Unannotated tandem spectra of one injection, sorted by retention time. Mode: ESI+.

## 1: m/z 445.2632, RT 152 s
445.2645	999
177.1112	282
133.0869	277
265.1504	258
89.0631	252
145.0879	157
101.0612	117
251.1486	109
341.9597	101
189.1097	100

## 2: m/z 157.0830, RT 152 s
157.0836	999
123.0818	112
95.0890	63
138.9869	51
134.9828	47
136.9501	40

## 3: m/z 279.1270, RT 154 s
279.1288	999
251.0793	483
237.0652	289
225.0622	196
189.0758	192
153.1270	187
203.9152	173
182.0697	169
269.9276	167
167.0654	150

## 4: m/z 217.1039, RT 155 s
217.1042	999
197.9893	66
122.1035	63
157.0821	50

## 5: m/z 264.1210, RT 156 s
264.1236	999
176.8999	86
101.0586	80
242.1077	76
243.0363	64
196.0888	63
163.0248	62
247.2010	62
233.0628	50
193.0315	49

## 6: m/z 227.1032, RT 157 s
227.1035	999
183.0774	192
161.0631	68
218.0957	60
113.9610	49
205.0883	49
220.9723	48
196.0913	45
93.0820	43
209.0867	42

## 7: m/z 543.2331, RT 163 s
497.2234	999
498.2225	350
498.4891	241
507.4924	225
507.9930	148
251.0860	147
510.5049	147
409.1725	143
497.2899	125
434.4803	121

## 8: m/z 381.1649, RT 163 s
381.1613	999
139.0519	230
152.9931	119
210.1153	118
273.0568	114
363.1567	114
351.1185	109
360.1880	108
255.1459	102
157.0887	99

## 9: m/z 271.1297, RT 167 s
271.1303	999
249.1156	181
227.1036	59
233.0685	41
189.0437	33
251.0807	31
183.0762	29
205.0910	25
207.0604	19
196.0821	19

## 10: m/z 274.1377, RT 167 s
274.1355	999
193.0670	561
219.0796	523
263.1071	392
272.1383	340
176.0822	294
220.1059	258
177.1090	220
236.9427	214
155.0637	209

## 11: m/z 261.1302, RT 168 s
261.1309	999
218.9952	30
201.0197	29
213.0041	28
209.0717	26
166.0618	20
242.9367	20
259.1170	18
194.0556	9
147.0535	6

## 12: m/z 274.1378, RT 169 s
219.0785	999
252.9576	880
132.0585	827
234.9532	695
194.1514	556
272.1342	529
257.0161	522
246.0749	483
227.1223	410
257.9544	390

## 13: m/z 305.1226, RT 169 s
282.1272	999
239.1378	606
285.1570	561
303.1542	551
281.0954	511
277.0984	506
235.0586	452
292.9619	438
268.1398	434
259.0172	429

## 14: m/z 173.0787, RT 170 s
173.0786	999
111.0796	92
133.9797	84
155.1009	69
130.0842	65
155.9837	56
156.9719	47

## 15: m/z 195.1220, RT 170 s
176.9808	999
158.9688	531
195.1205	442
134.0137	216
98.9743	158
133.0879	158
140.9574	154
158.9925	150
171.9923	146
177.1043	134

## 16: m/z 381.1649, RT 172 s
381.1663	999
363.1628	202
121.0409	183
379.2709	160
364.1619	157
123.1148	127
215.1242	122
253.1162	119
193.0389	111
161.0952	103

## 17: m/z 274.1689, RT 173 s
133.0838	999
221.1405	877
235.9028	809
258.1674	781
254.8701	693
178.9980	666
231.0238	659
255.0473	612
143.0922	591
177.1094	517

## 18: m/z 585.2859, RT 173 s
585.2946	999
583.2946	449
455.8226	77
458.8325	63
343.8630	59
450.4853	59
441.1955	57
479.0572	55
266.1876	51
413.8352	51

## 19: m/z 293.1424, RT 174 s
293.1424	999
123.1152	218
226.0276	218
206.1179	179
182.9364	152
271.1239	146
275.1475	138
121.0477	121
237.0252	121
271.0494	118

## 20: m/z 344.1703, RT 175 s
254.1396	999
344.1694	273
255.1398	129
326.1615	86
95.0862	58
114.0520	56
196.9018	50
158.1264	44
324.9344	43
177.1108	40

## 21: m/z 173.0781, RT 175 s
173.0783	999
113.0251	122
162.0119	93
148.0545	63
171.0847	30

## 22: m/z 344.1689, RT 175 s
254.1374	999
344.1721	234
255.1393	195
326.1635	96
95.0844	77
254.1784	75
187.0617	72
308.9203	58
254.1002	57
182.0463	53

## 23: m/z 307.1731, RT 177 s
89.0615	999
133.0871	776
177.1114	609
305.1571	398
107.0706	348
283.1772	305
144.0747	300
166.0907	203
221.1355	200
134.0893	190

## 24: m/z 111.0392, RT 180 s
109.0452	999
79.0156	794
91.0306	794
99.0134	756

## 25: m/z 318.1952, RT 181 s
89.0597	999
133.0862	987
177.1140	419
155.0989	129
283.1734	129
221.1356	112
297.1003	94
131.0688	84
90.0620	68
134.0925	65

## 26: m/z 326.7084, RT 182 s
89.0600	999
133.0880	859
177.1105	628
155.1018	315
232.1279	261
231.0780	256
265.1663	244
134.0910	218
317.9110	215
318.6934	208

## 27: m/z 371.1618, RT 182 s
348.1573	999
277.0946	342
207.0536	335
337.6727	231
233.0701	192
189.0436	187
251.0801	148
337.1726	145
349.1774	103
339.1713	89

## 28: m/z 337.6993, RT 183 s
217.1081	999
293.1373	952
250.0309	913
308.9030	788
174.1332	757
330.8857	757
284.8519	718
89.0617	687
227.1032	679
315.6656	671

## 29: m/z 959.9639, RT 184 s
959.9669	999
957.9803	206
129.0515	164
475.1404	163
340.0957	151
922.0457	151
281.1270	136
693.0938	136
951.0335	136
624.3798	133

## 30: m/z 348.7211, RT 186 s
133.0860	999
89.0596	905
177.1110	678
166.0905	145
221.1395	125
107.0671	95
284.1809	92
283.1758	83
266.1772	73
102.0697	66

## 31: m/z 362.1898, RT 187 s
362.1905	999
338.9044	148
359.6830	144
263.0742	127
110.0468	101
351.6940	79
87.0436	72
135.0890	69
177.1108	64
360.6866	64

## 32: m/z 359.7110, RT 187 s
133.0861	999
331.2139	657
263.0772	642
175.1056	404
227.1721	404
339.4051	369
299.1669	354
246.0868	351
240.1145	341
166.0859	319

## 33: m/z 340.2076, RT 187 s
133.0830	999
304.1010	613
261.0360	534
321.3770	530
89.0580	446
304.0517	441
274.8929	437
237.9018	423
303.0659	381
223.1536	362

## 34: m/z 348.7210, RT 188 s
257.8583	999
308.0893	904
254.8796	897
243.1526	889
290.9091	786
260.9152	747
320.9013	700
347.1714	692
330.9087	637
332.8830	629

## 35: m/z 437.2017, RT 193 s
414.1986	999
403.2083	575
277.0955	383
251.0801	326
414.7021	292
233.0690	244
403.7185	227
207.0534	218
189.0438	159
415.2002	123

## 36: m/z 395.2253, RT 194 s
89.0602	999
133.0870	658
177.1111	494
188.0994	413
283.1728	237
166.0891	208
210.1187	191
395.2248	190
144.0777	153
131.0670	141

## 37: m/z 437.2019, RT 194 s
414.1976	999
277.0952	554
234.0748	468
414.7060	450
406.1328	263
370.1688	259
434.2608	247
415.7090	241
107.0851	238
196.0885	238

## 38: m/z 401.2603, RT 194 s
254.1454	999
89.0598	982
133.0874	898
221.1370	814
351.1951	758
283.1156	724
323.1759	573
381.9261	573
95.0478	561
349.1292	561

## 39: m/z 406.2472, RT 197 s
133.0858	999
89.0593	782
177.1114	599
221.1373	178
283.1731	155
155.0976	141
199.1258	128
178.1168	115
239.1482	80
265.1656	79

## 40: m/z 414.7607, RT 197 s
133.0862	999
89.0605	715
177.1125	552
221.1399	293
283.1724	172
406.2476	159
166.0909	131
188.1056	131
199.1263	112
327.2037	99

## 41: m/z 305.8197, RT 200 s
305.8198	999
233.0707	470
240.1099	279
205.0936	189
152.0558	186
271.1303	170
277.0960	164
248.8834	149
193.2126	147
249.1178	144

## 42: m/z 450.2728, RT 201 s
133.0860	999
177.1122	760
89.0600	610
221.1384	293
199.1256	238
155.0993	195
243.1510	117
124.0803	97
102.0684	79
164.1035	79

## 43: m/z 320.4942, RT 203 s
233.0701	999
251.0836	712
189.0433	705
89.0601	660
240.1110	444
303.1054	371
174.0759	268
284.1390	268
137.0627	261
148.0580	253

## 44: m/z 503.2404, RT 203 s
480.2404	999
469.2507	639
469.7478	458
480.7403	432
436.2181	296
262.1233	253
233.0655	204
481.2567	200
189.0418	180
471.2420	164

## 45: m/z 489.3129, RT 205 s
133.0854	999
177.1122	430
483.2780	423
89.0601	414
483.7742	275
254.1401	174
221.1430	161
232.1321	130
188.1042	119
265.1623	117

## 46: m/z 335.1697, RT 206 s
333.0630	999
335.1692	185
133.0894	84
89.0602	83
333.1597	58
283.1735	56
251.0827	42
215.8880	40
318.9052	39
152.0588	39

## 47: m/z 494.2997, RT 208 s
133.0861	999
177.1126	598
89.0600	505
221.1405	249
199.1240	119
239.1475	102
243.1491	98
131.0694	79
146.0965	73
155.0951	65

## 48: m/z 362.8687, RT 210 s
133.0866	999
89.0597	740
233.0670	595
240.1114	442
277.0944	429
189.0467	350
207.0523	321
177.1157	318
221.1407	290
284.1422	284

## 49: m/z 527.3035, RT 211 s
133.0844	999
283.1795	443
463.4955	421
507.5018	409
457.3271	387
311.2989	343
321.9735	343
502.7480	331
338.3867	300
324.1154	293

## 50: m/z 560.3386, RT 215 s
133.0874	999
177.1106	946
221.1347	249
175.0956	213
89.0611	198
134.0841	186
139.0778	177
409.1429	172
333.0846	168
243.1456	165

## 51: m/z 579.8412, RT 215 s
133.0862	999
177.1121	875
89.0599	562
221.1380	383
243.1506	242
265.1654	193
199.1251	176
131.0703	125
117.0916	116
175.0960	113

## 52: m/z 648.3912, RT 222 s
133.0854	999
177.1123	512
89.0600	483
87.0479	176
265.1655	168
222.1591	123
131.0696	116
175.0968	108
309.1823	105
327.2041	101

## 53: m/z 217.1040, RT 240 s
217.1068	999
200.9710	110
200.9463	107
195.0976	89
175.9786	63
199.0905	59
174.9688	55
199.9949	51
214.0886	37

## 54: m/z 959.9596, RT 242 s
959.9721	999
957.9923	464
956.5774	167
927.5916	161
340.1305	152
693.9832	146
883.6874	136
816.8557	135
880.1462	132
784.1246	130

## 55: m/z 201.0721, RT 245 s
201.0745	999
182.9655	250
184.9676	250
164.9411	152
159.9650	113

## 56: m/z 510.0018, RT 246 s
133.0871	999
507.4990	762
177.1116	583
498.4898	571
89.0595	347
239.1453	289
221.1431	243
508.0091	236
284.1812	229
164.1056	184

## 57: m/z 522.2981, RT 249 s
522.3023	999
507.5018	807
103.0745	285
133.0858	271
508.0004	189
508.4178	154
516.4962	150
498.4860	148
519.0137	138
157.0898	135

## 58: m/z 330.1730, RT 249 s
276.9011	999
292.9083	874
255.1176	867
137.1313	771
322.6835	749
330.1768	742
294.9295	713
170.0559	661
222.0690	646
233.0676	610

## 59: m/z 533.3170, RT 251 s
251.0746	999
233.0759	750
507.4998	744
189.0435	563
504.5884	489
133.0830	486
498.4938	454
409.1756	409
103.0742	406
421.8311	397

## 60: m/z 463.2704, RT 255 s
463.2704	999
133.0843	305
117.0911	257
164.1068	184
436.2149	178
460.7933	168
410.8437	163
224.1254	149
397.8628	146
370.8862	139

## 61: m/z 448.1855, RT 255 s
448.1875	999
439.1891	447
147.1005	238
177.1156	206
317.1600	197
275.0157	162
440.3412	136
184.1212	134
133.0864	129
161.1152	129

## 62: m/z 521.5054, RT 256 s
507.5055	999
503.3117	303
507.9979	297
177.1111	265
102.0663	249
268.1347	247
463.2511	247
349.9907	245
395.4720	239
427.9030	235

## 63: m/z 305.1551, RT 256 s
305.1561	999
257.1039	108
229.0054	106
285.0921	82
245.0502	73
263.8923	67
264.9898	50
290.3496	41
149.0437	19

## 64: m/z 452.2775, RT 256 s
177.1112	999
426.8645	883
195.1196	829
117.0889	802
442.3335	781
403.9256	775
405.3793	748
103.0736	734
349.8718	734
310.0263	700

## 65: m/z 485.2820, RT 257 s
485.2824	999
103.0738	410
177.1105	354
133.0878	300
175.1001	234
161.1170	208
221.1347	199
320.1755	180
149.0973	175
231.1372	171

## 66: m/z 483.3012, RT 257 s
133.0844	999
103.0779	508
89.0573	414
261.1395	414
350.8741	382
337.2439	366
483.2992	350
380.8467	347
380.6708	341
428.8545	341

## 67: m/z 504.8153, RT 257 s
103.0754	999
133.0854	595
177.1102	302
504.8120	234
501.5566	195
235.7853	160
87.0791	154
210.1126	141
277.0928	141
463.2682	138

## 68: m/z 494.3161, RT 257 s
103.0738	999
133.0856	427
117.0916	347
327.3191	282
199.1268	241
271.9305	234
148.1031	227
459.2601	213
221.1379	209
381.2010	205

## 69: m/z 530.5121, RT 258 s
498.4997	999
133.0860	831
527.8450	799
147.0981	770
507.5045	642
524.8445	606
508.0000	560
189.0396	542
253.1689	539
253.9122	471

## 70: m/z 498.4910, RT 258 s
133.0847	999
177.1069	698
117.0913	574
443.5140	232
111.0726	225
199.1271	221
417.2453	220
215.0699	216
248.1891	207
265.1683	187

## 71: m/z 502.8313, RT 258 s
133.0898	999
89.0614	768
177.1056	736
221.1409	479
117.0928	464
161.1158	461
103.0791	456
147.1031	450
222.1390	350
189.1100	336

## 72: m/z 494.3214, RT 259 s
117.0909	999
89.0628	606
436.8282	470
314.8024	456
472.2695	407
103.0678	383
161.1154	380
195.1152	359
391.3072	355
406.3580	345

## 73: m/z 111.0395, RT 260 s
88.0220	999
97.0300	944
99.0127	568
100.0289	472
103.0300	404
105.0133	295
108.9575	295
87.0045	243

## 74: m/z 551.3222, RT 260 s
551.3220	999
548.8360	213
103.0754	205
549.3321	137
147.1011	85
133.0875	70
268.1556	68
261.1491	49
209.1406	47
547.1476	44

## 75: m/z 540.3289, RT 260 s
147.1026	999
103.0746	996
133.0892	896
117.0923	454
177.1103	315
199.0954	267
538.2826	235
111.0409	230
89.0595	215
253.1672	212

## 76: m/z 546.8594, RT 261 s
103.0755	999
147.1009	459
117.0905	322
133.0865	292
297.1884	260
89.0610	229
341.1528	220
207.0521	218
410.8320	206
518.2984	202

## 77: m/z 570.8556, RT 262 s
570.8553	999
103.0751	715
569.3218	323
333.1522	295
218.1053	277
526.1533	262
233.0822	245
129.0936	230
403.2276	225
323.2096	223

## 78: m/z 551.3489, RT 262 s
103.0746	999
549.3470	435
548.8483	432
548.8086	395
147.1028	358
190.1255	345
359.8775	345
495.2729	342
186.0113	327
133.0839	321

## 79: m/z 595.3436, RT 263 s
595.3450	999
593.3771	200
103.0776	198
147.1034	190
592.8639	110
421.2415	83
89.0597	66
117.0901	62
219.1223	60
133.0848	56

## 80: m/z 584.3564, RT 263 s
103.0755	999
117.0909	883
147.0992	638
131.1087	585
581.3388	571
566.7717	533
332.1883	508
390.3616	487
165.1111	466
263.1429	452

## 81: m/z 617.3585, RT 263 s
617.3630	999
614.8796	246
615.3881	182
103.0763	137
147.1010	114
117.0929	98
177.1086	93
133.0885	88
614.3538	88
235.1499	73

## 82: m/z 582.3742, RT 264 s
117.0908	999
147.1047	551
133.0834	527
580.3405	525
103.0754	500
580.8486	361
235.1636	282
345.1837	260
491.2756	260
104.0764	255

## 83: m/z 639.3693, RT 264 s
639.3718	999
637.4002	161
147.1001	154
636.8847	110
103.0739	98
279.1771	68
535.3029	62
461.2435	59
636.9241	58
619.6506	57

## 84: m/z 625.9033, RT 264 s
103.0742	999
147.1035	571
117.0913	336
134.0921	286
89.0606	243
221.1327	226
624.3831	218
302.9109	199
253.1638	193
549.8595	178

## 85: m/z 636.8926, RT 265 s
636.8924	999
103.0762	851
147.0993	455
417.8316	363
177.1089	340
548.0460	340
117.0855	301
283.1736	296
161.1160	291
612.1217	279

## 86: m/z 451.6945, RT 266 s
440.1883	999
440.6871	512
214.9880	356
431.1811	341
407.3361	294
349.0053	286
232.9946	262
441.1860	252
186.9953	193
103.0745	183

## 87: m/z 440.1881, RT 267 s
440.1914	999
159.0020	179
409.0249	179
208.9934	174
390.0060	162
207.0529	156
285.2194	154
190.0050	151
271.0152	148
421.2337	138

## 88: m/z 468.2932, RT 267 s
103.0747	999
133.0923	504
221.1357	431
177.1094	426
147.1023	265
466.2761	244
117.0891	229
89.0591	215
224.1296	215
189.0441	201

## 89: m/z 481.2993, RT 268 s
103.0744	999
89.0620	541
133.0877	433
117.0922	386
147.0994	244
129.0922	215
87.0447	208
177.1088	182
279.1848	165
85.0679	160

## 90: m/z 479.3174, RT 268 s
103.0752	999
147.1031	913
133.0863	519
161.1209	415
117.0901	316
224.1341	291
177.1162	289
476.2654	257
333.1807	245
477.7814	242

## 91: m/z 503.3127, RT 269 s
103.0755	999
147.1025	831
117.0905	661
133.0882	614
104.0775	445
177.1123	419
178.1158	299
131.0658	288
221.1409	264
148.1029	228

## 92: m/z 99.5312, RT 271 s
88.0244	999
97.0270	180
96.0085	148
97.0750	39

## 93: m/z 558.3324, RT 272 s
558.3298	999
103.0744	295
555.3191	115
89.0622	82
133.0847	78
147.0981	76
177.1135	76
555.8619	72
87.0829	67
184.1219	59

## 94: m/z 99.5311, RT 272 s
82.9393	999
79.1033	678
79.0029	214

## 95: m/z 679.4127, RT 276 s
103.0744	999
147.1039	317
133.0850	257
117.0910	239
177.1108	226
151.0874	216
677.3898	203
606.2700	186
191.1273	159
87.0468	152

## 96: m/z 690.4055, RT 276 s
690.4087	999
117.0897	250
688.4286	244
191.1246	209
687.3976	152
103.0754	140
672.6884	137
133.0821	136
89.0579	129
687.9238	124

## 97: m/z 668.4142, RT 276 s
668.4055	999
103.0754	293
666.4257	202
177.1114	155
360.8722	134
564.9572	131
147.1062	128
176.1324	115
117.0860	114
133.0866	107

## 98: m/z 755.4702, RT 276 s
755.4745	999
712.9658	68
711.9468	67
177.1106	60
253.1692	51
103.0754	50
569.3201	42
654.1342	42
526.7881	40
368.8490	37

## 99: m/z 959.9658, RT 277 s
959.9772	999
727.6877	216
727.1774	157
844.9122	157
646.3224	155
353.9156	146
233.0811	145
617.3352	143
726.1501	143
193.0862	141

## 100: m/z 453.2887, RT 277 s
103.0757	999
161.1168	881
147.1023	807
117.0913	481
253.1601	411
134.0896	402
205.1434	392
449.2638	388
87.0804	368
312.3693	337

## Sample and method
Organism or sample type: Homo sapiens
Mass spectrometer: maXis
Study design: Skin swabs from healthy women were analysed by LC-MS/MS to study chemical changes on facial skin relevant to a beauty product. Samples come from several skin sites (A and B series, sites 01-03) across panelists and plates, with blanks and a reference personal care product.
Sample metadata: extract: ethanol-water 1:1; clinical group: healthy; material: facial skin swab; method: C18 reverse phase, ESI positive, maXis
Project: Shiseido skin samples
